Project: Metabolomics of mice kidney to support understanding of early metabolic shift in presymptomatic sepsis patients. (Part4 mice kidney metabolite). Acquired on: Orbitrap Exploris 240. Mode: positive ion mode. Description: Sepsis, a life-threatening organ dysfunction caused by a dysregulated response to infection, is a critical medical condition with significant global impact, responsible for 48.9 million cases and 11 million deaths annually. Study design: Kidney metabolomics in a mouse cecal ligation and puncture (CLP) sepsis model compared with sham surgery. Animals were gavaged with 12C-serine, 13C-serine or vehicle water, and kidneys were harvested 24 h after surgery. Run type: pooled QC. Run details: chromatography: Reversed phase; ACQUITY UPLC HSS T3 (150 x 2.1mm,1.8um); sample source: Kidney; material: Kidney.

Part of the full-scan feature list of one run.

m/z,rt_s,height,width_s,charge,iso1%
226.144,404,4.1e5,7,-,-
799.428,404,3.9e5,4,-,-
724.205,404,3.2e5,3,-,-
394.197,404,3.0e5,4,-,-
628.663,404,2.7e5,3,-,-
578.339,404,2.5e5,5,-,-
679.758,404,1.6e6,3,3,98
510.320,404,1.1e6,3,-,-
309.181,404,9.5e5,4,1,15
510.069,404,8.3e5,3,2,65
713.423,404,7.7e5,3,1,43
357.215,404,7.1e5,3,2,57
548.305,404,6.6e5,3,2,52
730.065,404,6.5e5,3,3,114
731.442,404,6.0e5,3,3,123
654.834,404,4.7e5,4,-,-
549.083,404,4.6e5,4,-,-
435.273,404,4.5e5,6,-,-
807.917,404,4.1e5,3,-,-
524.830,404,3.8e5,4,2,59
548.833,404,3.8e5,3,2,73
581.098,404,3.5e5,3,-,-
378.203,404,3.1e5,3,-,-
352.187,404,2.9e5,8,-,-
774.127,404,2.8e5,3,3,139
494.779,405,1.2e6,3,2,48
261.145,405,1.1e6,3,-,-
380.218,405,8.8e5,3,1,18
403.251,405,7.9e5,3,-,-
132.102,405,7.0e5,3,-,-
436.254,405,5.8e5,3,-,-
621.719,405,5.2e5,3,3,74
402.200,405,5.2e5,3,-,-
285.124,405,4.3e5,3,-,-
340.260,405,4.3e5,3,-,-
621.324,405,4.1e5,3,-,-
594.001,405,3.8e5,3,-,-
697.722,405,3.7e5,3,-,-
206.154,405,3.2e5,3,-,-
663.385,405,3.2e5,3,-,-
123.117,405,2.7e5,3,-,-
600.315,406,1.5e6,3,-,-
180.102,406,1.1e6,3,-,-
273.121,406,1.1e6,3,-,-
597.838,406,8.9e5,3,2,72
578.852,406,7.9e5,3,2,55
588.995,406,6.8e5,3,3,127
642.352,406,4.8e5,3,-,-
190.086,406,4.1e5,10,-,-
708.562,406,3.9e5,3,-,-
779.422,406,3.6e5,5,-,-
405.214,406,3.3e5,3,-,-
680.325,406,3.0e5,3,-,-
518.792,406,2.7e5,3,-,-
166.086,406,2.5e5,4,-,-
301.152,406,2.2e6,3,-,-
564.360,406,1.8e6,3,-,-
538.249,406,1.3e6,3,-,-
516.267,406,1.1e6,3,-,-
472.783,406,9.0e5,3,-,-
357.152,406,6.6e5,3,-,-
275.113,406,5.4e5,6,-,-
384.190,406,5.2e5,3,-,-
193.143,406,4.4e5,6,-,-
799.761,406,4.1e5,3,3,155
688.369,406,3.8e5,3,1,54
783.093,406,3.8e5,4,-,-
485.810,406,3.5e5,3,-,-
310.150,406,3.3e5,5,-,-
315.105,406,3.0e5,5,-,-
233.102,406,2.6e5,4,-,-
117.091,406,2.5e5,9,-,-
530.330,407,1.9e6,3,1,31
812.950,407,1.0e6,3,2,64
650.762,407,8.8e5,3,-,-
650.562,407,8.5e5,3,-,-
437.240,407,7.9e5,3,-,-
812.700,407,6.0e5,3,1,65
694.664,407,5.9e5,3,2,130
626.285,407,5.3e5,3,2,67
413.276,407,4.4e5,3,-,-
421.245,407,4.3e5,3,-,-
604.846,407,4.2e5,3,-,-
459.222,407,4.0e5,3,-,-
491.287,407,3.8e5,3,-,-
684.431,407,3.1e5,4,-,-
796.435,407,2.6e5,3,-,-
572.815,408,1.7e6,3,2,56
813.201,408,1.0e6,3,-,-
764.411,408,9.9e5,3,2,62
694.914,408,9.2e5,3,2,50
763.115,408,5.3e5,3,-,-
650.962,408,5.2e5,3,-,-
714.733,408,4.3e5,3,-,-
613.374,408,3.9e5,3,-,-
203.139,408,3.5e5,4,-,-
498.328,408,3.3e5,3,-,-
694.389,408,2.7e5,4,-,-
662.032,408,2.7e5,3,-,-
589.824,408,2.5e5,4,-,-
215.125,408,2.4e5,4,-,-
423.258,408,1.5e6,3,1,25
544.791,408,1.3e6,3,2,46
594.317,408,9.3e5,4,1,20
316.187,408,8.4e5,3,-,-
199.144,408,7.2e5,3,-,-
306.145,408,6.3e5,3,-,-
394.234,408,5.3e5,3,-,-
299.140,408,5.0e5,4,-,-
672.359,408,3.2e5,4,-,-
617.675,408,2.8e5,3,-,-
213.160,409,9.0e5,3,-,-
340.163,409,6.5e5,2,-,-
534.289,409,4.9e5,3,3,84
801.434,409,4.0e5,7,-,-
713.053,409,3.3e5,3,-,-
682.375,409,3.1e5,4,-,-
483.757,409,2.6e5,3,-,-
249.127,410,9.7e5,3,-,-
608.384,410,9.6e5,3,-,-
839.473,410,7.7e5,3,2,90
673.791,410,5.4e5,3,-,-
573.815,410,3.8e5,7,-,-
210.110,410,2.0e6,3,-,-
696.997,410,1.8e6,3,-,-
870.746,410,1.7e6,3,-,-
870.493,410,1.6e6,3,2,62
696.396,410,1.5e6,3,-,-
572.341,410,1.5e6,3,-,-
557.334,410,1.2e6,3,1,28
580.665,410,1.2e6,3,3,58
474.283,410,1.1e6,3,-,-
580.832,410,1.1e6,3,-,-
697.198,410,9.6e5,3,-,-
433.248,410,9.4e5,3,-,-
870.242,410,8.5e5,3,-,-
653.969,410,6.8e5,3,-,-
906.012,410,6.8e5,3,-,-
188.128,410,6.5e5,3,-,-
498.832,410,6.3e5,3,2,60
673.588,410,6.2e5,3,-,-
441.250,410,5.9e5,3,-,-
338.205,410,5.7e5,7,-,-
673.392,410,5.3e5,3,-,-
580.497,410,5.2e5,3,-,-
719.147,410,5.0e5,3,-,-
673.992,410,5.0e5,3,-,-
741.444,410,4.5e5,4,-,-
841.986,410,4.2e5,3,-,-
465.214,410,3.9e5,3,-,-
545.331,410,3.4e5,3,-,-
707.381,410,3.3e5,3,-,-
652.012,410,3.3e5,3,3,90
153.091,410,3.0e5,4,-,-
152.107,410,2.7e5,3,-,-
125.096,410,2.5e5,5,-,-
387.261,411,1.9e6,3,-,-
290.150,411,1.5e6,2,-,-
707.090,411,1.0e6,3,3,131
644.687,411,9.2e5,3,3,120
733.712,411,8.0e5,3,3,159
409.242,411,7.0e5,3,-,-
302.208,411,6.7e5,3,-,-
653.766,411,6.6e5,3,-,-
832.962,411,5.4e5,3,-,-
832.711,411,5.3e5,3,-,-
772.886,411,3.9e5,3,-,-
452.248,411,3.4e5,3,-,-
515.258,411,3.3e5,3,-,-
561.660,411,3.1e5,3,-,-
659.357,411,3.1e5,5,-,-
718.894,411,2.8e5,3,2,121
816.453,412,7.9e5,2,2,71
816.704,412,7.8e5,3,-,-
668.112,412,7.7e5,3,-,-
667.863,412,6.5e5,3,2,103
580.278,412,6.4e5,3,-,-
653.365,412,6.2e5,4,-,-
812.414,412,5.7e5,3,-,-
417.271,412,5.3e5,4,-,-
653.565,412,5.1e5,4,-,-
403.255,412,4.9e5,8,-,-
871.458,412,4.6e5,3,-,-
430.266,412,4.5e5,3,-,-
855.095,412,3.9e5,3,-,-
173.117,412,3.4e5,5,-,-
476.254,412,3.2e5,3,-,-
890.146,412,3.2e5,3,3,184
683.379,412,1.8e6,3,2,81
479.774,412,1.7e6,3,2,62
172.133,412,1.7e6,5,-,-
86.096,412,1.4e6,5,-,-
874.476,412,1.2e6,3,-,-
132.102,412,1.1e6,5,-,-
372.190,412,1.1e6,5,-,-
874.224,412,1.1e6,3,2,80
342.239,412,1.1e6,3,-,-
155.107,412,9.3e5,4,-,-
656.691,412,8.5e5,3,3,68
514.335,412,8.5e5,3,-,-
